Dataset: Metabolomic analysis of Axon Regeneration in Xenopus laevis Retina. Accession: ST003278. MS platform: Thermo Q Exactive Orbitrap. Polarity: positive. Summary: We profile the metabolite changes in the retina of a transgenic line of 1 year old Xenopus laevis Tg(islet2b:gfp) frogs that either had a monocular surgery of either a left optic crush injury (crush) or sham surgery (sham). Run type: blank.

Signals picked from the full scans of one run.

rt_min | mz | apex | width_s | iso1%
7.20 | 337.146 | 8.7e4 | 5 | -
7.20 | 113.107 | 8.5e4 | 5 | -
7.20 | 279.093 | 4.6e4 | 5 | -
7.20 | 127.123 | 4.4e4 | 4 | -
7.20 | 263.088 | 4.1e4 | 5 | 18
7.20 | 203.223 | 4.1e4 | 5 | 13
7.20 | 352.182 | 4.0e4 | 5 | -
7.20 | 217.104 | 3.9e4 | 5 | -
7.20 | 255.156 | 3.5e4 | 5 | -
7.20 | 256.299 | 3.3e4 | 5 | -
7.20 | 125.107 | 3.1e4 | 4 | -
7.20 | 144.982 | 2.9e4 | 5 | -
7.20 | 196.206 | 2.6e4 | 5 | -
7.20 | 261.130 | 2.4e4 | 5 | -
7.20 | 314.201 | 2.4e4 | 5 | 5
7.20 | 304.299 | 2.0e4 | 5 | -
7.20 | 353.145 | 2.0e4 | 5 | -
7.20 | 277.114 | 1.9e4 | 5 | -
7.20 | 342.101 | 1.9e4 | 5 | 30
7.21 | 105.043 | 1.8e5 | 4 | 11
7.21 | 74.097 | 1.6e5 | 4 | 9
7.23 | 104.107 | 3.7e4 | 3 | -
7.23 | 79.990 | 3.6e4 | 3 | -
7.29 | 232.115 | 2.9e4 | 3 | -
7.30 | 284.331 | 2.4e5 | 3 | 22
7.30 | 215.125 | 1.5e5 | 3 | 10
7.30 | 313.198 | 1.5e5 | 4 | 16
7.30 | 105.043 | 1.3e5 | 4 | -
7.30 | 337.146 | 1.3e5 | 3 | 20
7.30 | 113.107 | 9.8e4 | 3 | 7
7.30 | 203.223 | 6.6e4 | 3 | 10
7.30 | 279.093 | 5.7e4 | 3 | 18
7.30 | 217.104 | 5.6e4 | 3 | 10
7.30 | 127.123 | 5.4e4 | 3 | 10
7.30 | 263.088 | 5.1e4 | 3 | 17
7.30 | 255.156 | 5.0e4 | 3 | 14
7.30 | 352.182 | 4.8e4 | 3 | 18
7.30 | 125.107 | 4.0e4 | 3 | 6
7.30 | 271.151 | 3.8e4 | 3 | -
7.30 | 256.299 | 3.7e4 | 3 | 19
7.30 | 144.982 | 3.5e4 | 3 | 3
7.30 | 261.130 | 3.5e4 | 3 | 11
7.30 | 196.206 | 2.8e4 | 3 | 19
7.30 | 213.109 | 2.6e4 | 3 | 10
7.30 | 342.101 | 2.6e4 | 3 | -
7.30 | 341.266 | 2.4e4 | 3 | 18
7.30 | 277.114 | 2.3e4 | 3 | 18
7.30 | 353.145 | 2.3e4 | 3 | 26
7.30 | 229.141 | 2.2e4 | 3 | 9
7.30 | 305.156 | 2.2e4 | 3 | 10
7.30 | 111.092 | 2.1e4 | 3 | -
7.30 | 332.330 | 2.1e4 | 3 | 29
7.30 | 187.094 | 2.0e4 | 3 | -
7.30 | 315.177 | 1.9e4 | 3 | 18
7.30 | 304.299 | 1.9e4 | 3 | 21
7.35 | 104.107 | 3.9e4 | 3 | -
7.35 | 83.061 | 3.5e4 | 3 | -
7.35 | 79.990 | 3.3e4 | 3 | -
7.35 | 106.046 | 2.2e4 | 3 | -
7.38 | 74.097 | 9.0e4 | 2 | -
7.38 | 105.043 | 5.1e4 | 3 | -
7.42 | 284.331 | 1.5e5 | 3 | 19
7.42 | 215.125 | 9.5e4 | 3 | 9
7.42 | 113.107 | 7.9e4 | 2 | 7
7.42 | 337.146 | 6.9e4 | 3 | 20
7.42 | 83.061 | 6.5e4 | 3 | -
7.42 | 104.107 | 3.6e4 | 2 | -
7.42 | 79.990 | 3.5e4 | 2 | -
7.42 | 127.123 | 3.5e4 | 3 | -
7.42 | 203.223 | 3.4e4 | 3 | 15
7.42 | 255.156 | 3.0e4 | 3 | -
7.42 | 102.128 | 2.5e4 | 3 | -
7.42 | 111.092 | 2.4e4 | 3 | -
7.42 | 125.107 | 2.3e4 | 3 | -
7.42 | 256.299 | 2.3e4 | 3 | -
7.42 | 75.100 | 2.1e4 | 3 | -
7.42 | 341.266 | 1.9e4 | 3 | 19
7.47 | 105.043 | 2.4e5 | 3 | 4
7.47 | 104.107 | 2.6e4 | 2 | -
7.47 | 79.990 | 1.9e4 | 2 | -
7.52 | 79.990 | 3.8e4 | 4 | -
7.54 | 83.061 | 4.1e4 | 4 | -
7.54 | 102.128 | 2.3e4 | 4 | -
7.56 | 104.107 | 4.8e4 | 5 | -
7.60 | 284.331 | 2.0e5 | 4 | 21
7.60 | 313.198 | 1.5e5 | 4 | 18
7.60 | 215.125 | 1.3e5 | 4 | 9
7.60 | 337.146 | 1.2e5 | 3 | 20
7.60 | 113.107 | 1.1e5 | 7 | 8
7.60 | 127.123 | 7.0e4 | 3 | 6
7.60 | 279.093 | 6.2e4 | 3 | 21
7.60 | 217.104 | 5.1e4 | 3 | 7
7.60 | 125.107 | 4.9e4 | 3 | 7
7.60 | 352.182 | 4.9e4 | 4 | 27
7.60 | 203.223 | 4.8e4 | 6 | 11
7.60 | 255.156 | 4.3e4 | 3 | 11
7.60 | 263.088 | 4.0e4 | 3 | 19
7.60 | 271.151 | 3.8e4 | 4 | 13
7.60 | 144.982 | 3.5e4 | 4 | 5
7.60 | 256.299 | 3.3e4 | 4 | 24
7.60 | 196.206 | 3.2e4 | 3 | 11
7.60 | 261.130 | 3.0e4 | 4 | 9
7.60 | 111.092 | 2.9e4 | 7 | 8
7.60 | 213.109 | 2.6e4 | 3 | 9
7.60 | 130.159 | 2.4e4 | 6 | 9
7.60 | 232.115 | 2.4e4 | 6 | 15
7.60 | 353.145 | 2.3e4 | 3 | 24
7.60 | 342.101 | 2.3e4 | 3 | 24
7.60 | 305.156 | 2.2e4 | 3 | -
7.60 | 341.266 | 2.1e4 | 3 | 19
7.60 | 277.114 | 1.9e4 | 3 | 22
7.60 | 332.330 | 1.9e4 | 3 | 22
7.60 | 182.190 | 1.9e4 | 3 | 13
7.60 | 315.177 | 1.9e4 | 4 | 21
7.60 | 229.141 | 1.9e4 | 4 | 14
7.61 | 83.061 | 6.0e4 | 3 | -
7.61 | 104.107 | 5.0e4 | 3 | -
7.61 | 79.990 | 3.6e4 | 3 | -
7.61 | 106.046 | 3.0e4 | 3 | -
7.61 | 102.128 | 2.8e4 | 3 | -
7.61 | 75.100 | 2.5e4 | 3 | -
7.67 | 215.125 | 7.5e4 | 2 | -
7.77 | 284.331 | 2.1e5 | 4 | -
7.77 | 313.198 | 1.7e5 | 5 | 17
7.77 | 337.146 | 1.4e5 | 3 | 20
7.77 | 274.170 | 6.2e4 | 5 | 5
7.77 | 271.151 | 4.3e4 | 5 | 13
7.77 | 213.109 | 2.5e4 | 4 | -
7.77 | 305.156 | 2.5e4 | 4 | -
7.77 | 341.266 | 2.4e4 | 4 | 19
7.77 | 229.141 | 2.3e4 | 4 | -
7.77 | 232.115 | 2.2e4 | 6 | -
7.77 | 182.190 | 2.2e4 | 5 | 18
7.77 | 332.330 | 2.1e4 | 3 | 27
7.77 | 315.177 | 2.1e4 | 6 | -
7.78 | 215.125 | 1.4e5 | 3 | -
7.78 | 331.208 | 7.5e4 | 6 | 17
7.78 | 352.182 | 6.6e4 | 4 | 25
7.78 | 104.107 | 5.1e4 | 3 | -
7.78 | 83.061 | 5.0e4 | 3 | -
7.78 | 79.990 | 4.3e4 | 2 | -
7.78 | 111.092 | 3.8e4 | 3 | -
7.78 | 256.299 | 3.0e4 | 4 | 19
7.78 | 324.151 | 2.4e4 | 3 | 21
7.78 | 102.128 | 2.2e4 | 3 | -
7.86 | 83.061 | 8.0e4 | 2 | -
7.86 | 104.107 | 5.8e4 | 5 | -
7.86 | 79.990 | 5.6e4 | 2 | -
7.86 | 111.092 | 4.2e4 | 5 | -
7.86 | 102.128 | 3.0e4 | 4 | -
7.86 | 75.100 | 2.8e4 | 5 | -
7.86 | 97.076 | 2.1e4 | 3 | -
7.93 | 215.125 | 1.7e5 | 8 | 11
7.93 | 113.107 | 1.4e5 | 8 | 8
7.93 | 279.093 | 8.6e4 | 11 | 19
7.93 | 127.123 | 7.9e4 | 6 | 9
7.93 | 125.107 | 7.1e4 | 6 | 10
7.93 | 203.223 | 6.9e4 | 6 | 10
7.93 | 217.104 | 6.6e4 | 11 | -
7.93 | 263.088 | 5.7e4 | 6 | 21
7.93 | 255.156 | 5.2e4 | 10 | -
7.93 | 285.334 | 4.6e4 | 7 | -
7.93 | 261.130 | 4.2e4 | 10 | -
7.93 | 196.206 | 3.8e4 | 11 | -
7.93 | 144.982 | 3.7e4 | 7 | -
7.93 | 342.101 | 3.0e4 | 11 | 24
7.93 | 353.145 | 2.9e4 | 10 | 30
7.93 | 213.109 | 2.9e4 | 6 | -
7.93 | 277.114 | 2.6e4 | 9 | 24
7.93 | 324.151 | 2.6e4 | 7 | 22
7.93 | 130.159 | 2.6e4 | 11 | -
7.93 | 229.141 | 2.5e4 | 8 | 10
7.93 | 187.094 | 2.2e4 | 6 | -
7.93 | 173.078 | 2.2e4 | 9 | -
7.93 | 259.151 | 2.2e4 | 6 | -
7.93 | 304.299 | 2.1e4 | 10 | 26
7.93 | 146.980 | 2.0e4 | 6 | -
7.93 | 226.951 | 2.0e4 | 10 | -
7.94 | 83.061 | 8.9e4 | 3 | -
7.94 | 79.990 | 6.6e4 | 3 | -
7.94 | 97.076 | 2.7e4 | 3 | -
7.99 | 74.097 | 1.1e5 | 4 | -
8.05 | 215.125 | 1.0e5 | 2 | -
8.05 | 127.123 | 4.7e4 | 2 | -
8.05 | 125.107 | 4.2e4 | 3 | -
8.05 | 255.156 | 3.5e4 | 2 | -
8.05 | 342.101 | 2.2e4 | 3 | -
8.05 | 338.149 | 2.0e4 | 3 | -
8.05 | 213.109 | 1.9e4 | 3 | -
8.06 | 113.108 | 1.3e5 | 2 | 7
8.06 | 83.061 | 7.7e4 | 2 | -
8.06 | 104.107 | 7.3e4 | 2 | 6
8.06 | 79.990 | 6.5e4 | 3 | -
8.06 | 111.092 | 4.6e4 | 2 | -
8.06 | 102.128 | 3.2e4 | 3 | -
8.06 | 106.046 | 3.2e4 | 2 | -
8.06 | 75.100 | 3.0e4 | 3 | -
8.06 | 102.092 | 2.5e4 | 2 | -
8.06 | 97.076 | 2.4e4 | 2 | -
8.15 | 284.331 | 1.6e5 | 3 | 22
8.15 | 279.093 | 6.7e4 | 3 | 18
8.15 | 352.182 | 4.8e4 | 3 | -
8.15 | 83.061 | 4.3e4 | 3 | -
8.15 | 217.104 | 4.0e4 | 3 | 10
8.15 | 263.088 | 3.7e4 | 3 | -
8.15 | 79.990 | 3.7e4 | 2 | -
8.15 | 104.107 | 3.4e4 | 2 | -
8.15 | 261.130 | 2.6e4 | 3 | 14
8.15 | 102.128 | 2.2e4 | 3 | -
8.15 | 342.101 | 2.1e4 | 3 | -
8.15 | 341.266 | 2.0e4 | 3 | -
8.15 | 324.150 | 1.9e4 | 3 | 29
8.18 | 74.097 | 1.3e5 | 5 | -
8.21 | 217.104 | 1.9e4 | 4 | -
8.25 | 113.107 | 9.2e4 | 4 | 7
8.25 | 104.107 | 4.5e4 | 3 | -
8.25 | 79.990 | 4.1e4 | 2 | -
8.25 | 125.107 | 3.6e4 | 4 | -
8.25 | 127.123 | 3.5e4 | 3 | -
8.25 | 111.092 | 2.9e4 | 3 | 8
8.25 | 106.046 | 2.8e4 | 3 | -
8.25 | 217.104 | 2.7e4 | 3 | -
8.25 | 102.128 | 2.7e4 | 3 | 9
8.25 | 225.072 | 1.9e4 | 4 | 14
8.36 | 113.107 | 8.8e4 | 3 | 8
8.36 | 215.125 | 6.6e4 | 3 | -
8.36 | 125.107 | 4.2e4 | 3 | -
8.36 | 337.146 | 3.8e4 | 3 | 22
8.36 | 127.123 | 3.2e4 | 3 | -
8.36 | 255.156 | 2.2e4 | 3 | -
8.37 | 105.043 | 7.3e4 | 4 | -
8.47 | 74.097 | 1.6e5 | 5 | -
8.47 | 217.104 | 3.1e4 | 5 | -
8.47 | 127.123 | 2.8e4 | 3 | 12
8.51 | 125.107 | 3.2e4 | 7 | -
8.52 | 284.331 | 7.8e4 | 12 | 20
8.52 | 215.125 | 5.7e4 | 7 | -
8.52 | 83.061 | 4.2e4 | 2 | -
8.52 | 337.146 | 3.8e4 | 4 | -
8.52 | 104.107 | 3.6e4 | 2 | 5
8.52 | 79.990 | 3.1e4 | 2 | -
8.54 | 113.107 | 8.3e4 | 4 | -
8.54 | 279.093 | 3.3e4 | 7 | -
8.54 | 102.128 | 2.8e4 | 2 | -
8.54 | 111.092 | 2.6e4 | 4 | -
8.54 | 225.072 | 2.4e4 | 7 | -
8.58 | 74.097 | 6.7e4 | 4 | -
8.62 | 83.061 | 2.9e4 | 3 | -
8.65 | 215.125 | 5.5e4 | 5 | 13
8.65 | 279.093 | 3.9e4 | 5 | 21
8.65 | 125.107 | 2.9e4 | 3 | -
8.69 | 203.223 | 5.9e4 | 13 | -
8.69 | 105.043 | 2.3e4 | 4 | -
8.73 | 74.097 | 1.6e5 | 5 | -
8.73 | 105.043 | 6.8e4 | 3 | -
8.76 | 113.107 | 9.8e4 | 6 | 12
8.77 | 284.331 | 1.3e5 | 3 | 20
8.77 | 313.198 | 1.3e5 | 5 | 16
8.77 | 83.061 | 1.1e5 | 3 | -
8.77 | 104.107 | 9.6e4 | 3 | -
8.77 | 79.990 | 7.8e4 | 3 | -
8.77 | 215.125 | 7.8e4 | 3 | 12
8.77 | 337.146 | 6.5e4 | 3 | 19
8.77 | 111.092 | 6.1e4 | 3 | 5
8.77 | 331.208 | 6.1e4 | 5 | -
8.77 | 279.093 | 6.0e4 | 3 | 16
8.77 | 125.107 | 5.2e4 | 3 | 10
8.77 | 127.123 | 5.0e4 | 3 | 9
8.77 | 106.046 | 4.7e4 | 3 | -
8.77 | 75.100 | 3.9e4 | 3 | -
8.77 | 352.182 | 3.9e4 | 3 | 25
8.77 | 217.104 | 3.8e4 | 3 | 10
8.77 | 102.128 | 3.7e4 | 3 | 10
8.77 | 102.092 | 3.6e4 | 3 | -
8.77 | 97.076 | 3.5e4 | 3 | -
8.77 | 196.206 | 3.1e4 | 4 | -
8.77 | 263.088 | 3.0e4 | 3 | 22
8.77 | 271.151 | 2.8e4 | 4 | 15
8.77 | 255.156 | 2.6e4 | 3 | -
8.77 | 130.159 | 2.4e4 | 6 | -
8.77 | 261.130 | 2.4e4 | 3 | -
8.77 | 308.243 | 2.0e4 | 5 | 16
8.77 | 182.190 | 2.0e4 | 4 | -
8.77 | 225.072 | 2.0e4 | 3 | -
8.77 | 305.156 | 1.9e4 | 3 | 12
8.77 | 241.049 | 1.9e4 | 3 | -
8.77 | 256.299 | 1.9e4 | 3 | 22
8.77 | 324.151 | 1.9e4 | 3 | 23
8.77 | 353.145 | 1.9e4 | 4 | -
8.79 | 105.042 | 2.9e4 | 5 | -
8.84 | 83.061 | 7.6e4 | 2 | -
8.84 | 102.128 | 3.4e4 | 2 | -
8.84 | 106.046 | 3.1e4 | 2 | -
8.84 | 217.104 | 2.9e4 | 5 | -
8.84 | 97.076 | 2.8e4 | 2 | -
8.84 | 102.092 | 2.5e4 | 2 | -
8.84 | 75.100 | 2.1e4 | 2 | -
8.84 | 225.072 | 1.9e4 | 5 | -
8.85 | 273.167 | 2.6e5 | 5 | 12
8.85 | 284.331 | 8.6e4 | 5 | 18
8.85 | 279.093 | 4.9e4 | 5 | 17
8.85 | 111.092 | 4.3e4 | 3 | -
8.85 | 127.123 | 4.0e4 | 4 | -
8.85 | 79.990 | 3.9e4 | 2 | -
8.85 | 337.146 | 3.9e4 | 5 | 18
8.85 | 352.182 | 3.1e4 | 5 | 22
8.85 | 241.049 | 2.5e4 | 5 | -
8.85 | 227.033 | 2.2e4 | 5 | 6
8.85 | 255.156 | 2.2e4 | 5 | -
8.85 | 271.151 | 2.1e4 | 5 | 18
8.85 | 208.039 | 2.0e4 | 5 | 9
8.85 | 314.201 | 1.9e4 | 5 | -
8.86 | 215.125 | 5.6e4 | 4 | -
8.86 | 144.982 | 4.3e4 | 3 | 5
8.86 | 125.107 | 3.4e4 | 5 | -
8.88 | 105.042 | 3.5e4 | 3 | -
8.90 | 83.061 | 3.3e4 | 3 | -
8.90 | 79.990 | 2.5e4 | 3 | -
8.95 | 313.198 | 1.3e5 | 3 | -
8.95 | 105.043 | 1.1e5 | 3 | -
8.95 | 284.331 | 1.1e5 | 3 | 20
8.95 | 113.108 | 1.0e5 | 3 | 7
8.95 | 215.125 | 8.2e4 | 2 | 9
8.95 | 203.223 | 8.1e4 | 3 | 12
8.95 | 331.208 | 6.3e4 | 3 | 19
8.95 | 279.093 | 6.2e4 | 3 | 23
8.95 | 125.107 | 5.0e4 | 2 | -
8.95 | 127.123 | 4.9e4 | 2 | -
8.95 | 337.146 | 4.5e4 | 2 | 21
8.95 | 263.088 | 4.2e4 | 3 | 19
8.95 | 217.104 | 4.1e4 | 2 | 10
8.95 | 144.982 | 3.7e4 | 3 | -
8.95 | 241.049 | 3.7e4 | 2 | 10
8.95 | 255.156 | 3.5e4 | 2 | -
8.95 | 227.034 | 3.2e4 | 2 | -
8.95 | 208.039 | 3.2e4 | 3 | -
8.95 | 271.151 | 2.8e4 | 3 | 13
8.95 | 196.206 | 2.6e4 | 3 | -
8.95 | 261.130 | 2.5e4 | 3 | -
8.95 | 353.145 | 2.5e4 | 3 | 21
8.95 | 222.055 | 2.2e4 | 2 | -
8.95 | 305.157 | 2.0e4 | 3 | 13
8.95 | 341.266 | 1.9e4 | 3 | 19
8.95 | 277.114 | 1.9e4 | 3 | 19
8.96 | 181.028 | 1.9e4 | 2 | -
9.04 | 105.043 | 1.5e5 | 3 | 4
9.04 | 284.331 | 1.1e5 | 4 | 22
9.04 | 113.108 | 1.1e5 | 4 | -
9.04 | 215.125 | 7.0e4 | 4 | -
9.04 | 331.208 | 6.2e4 | 11 | 17
9.04 | 208.039 | 5.9e4 | 3 | 9
9.04 | 279.093 | 5.7e4 | 3 | 19
9.04 | 241.049 | 5.0e4 | 3 | 10
9.04 | 227.034 | 5.0e4 | 3 | 8
9.04 | 125.107 | 4.3e4 | 4 | 8
9.04 | 127.123 | 4.2e4 | 3 | -
9.04 | 263.089 | 4.0e4 | 4 | 22
9.04 | 217.104 | 3.8e4 | 3 | -
9.04 | 337.146 | 3.6e4 | 4 | 21
9.04 | 222.055 | 3.2e4 | 3 | -
9.04 | 255.156 | 3.1e4 | 4 | -
9.04 | 352.182 | 2.4e4 | 5 | -
9.04 | 261.130 | 2.4e4 | 3 | -
9.04 | 167.013 | 2.4e4 | 3 | -
9.04 | 83.061 | 2.3e4 | 3 | -
9.04 | 196.206 | 2.3e4 | 11 | -
9.04 | 305.157 | 2.2e4 | 3 | 15
9.04 | 181.028 | 2.1e4 | 4 | -
9.04 | 79.990 | 1.9e4 | 3 | -
9.09 | 105.043 | 1.8e5 | 3 | -
9.09 | 74.097 | 1.5e5 | 3 | -
9.09 | 104.107 | 2.0e4 | 2 | -
9.15 | 104.107 | 5.3e4 | 2 | -
9.15 | 79.990 | 5.1e4 | 2 | -
9.16 | 83.061 | 7.6e4 | 2 | -
9.16 | 227.034 | 4.8e4 | 2 | 7
9.16 | 241.049 | 4.8e4 | 2 | 8
9.16 | 208.039 | 3.6e4 | 2 | -
9.16 | 111.092 | 3.1e4 | 2 | 8
9.16 | 106.046 | 3.0e4 | 2 | -
9.16 | 102.128 | 2.8e4 | 2 | -
9.16 | 127.123 | 2.4e4 | 5 | -
9.16 | 222.055 | 2.4e4 | 4 | 10
9.16 | 102.092 | 2.1e4 | 3 | -
9.21 | 105.043 | 7.9e4 | 3 | -
9.24 | 113.108 | 1.2e5 | 4 | -
9.24 | 203.223 | 9.9e4 | 8 | 9
9.24 | 215.125 | 4.8e4 | 5 | -
9.24 | 144.982 | 4.8e4 | 5 | -
9.24 | 125.107 | 3.0e4 | 3 | -
9.24 | 106.046 | 2.7e4 | 2 | -
9.24 | 127.123 | 2.7e4 | 2 | 8
9.24 | 146.980 | 2.2e4 | 5 | -
9.24 | 337.146 | 2.2e4 | 3 | -
9.24 | 222.055 | 2.0e4 | 3 | -
9.25 | 313.198 | 1.1e5 | 8 | 16
9.25 | 83.061 | 7.4e4 | 2 | -
9.25 | 79.990 | 6.0e4 | 2 | -
9.25 | 104.107 | 5.6e4 | 2 | -
9.25 | 227.034 | 3.5e4 | 2 | -
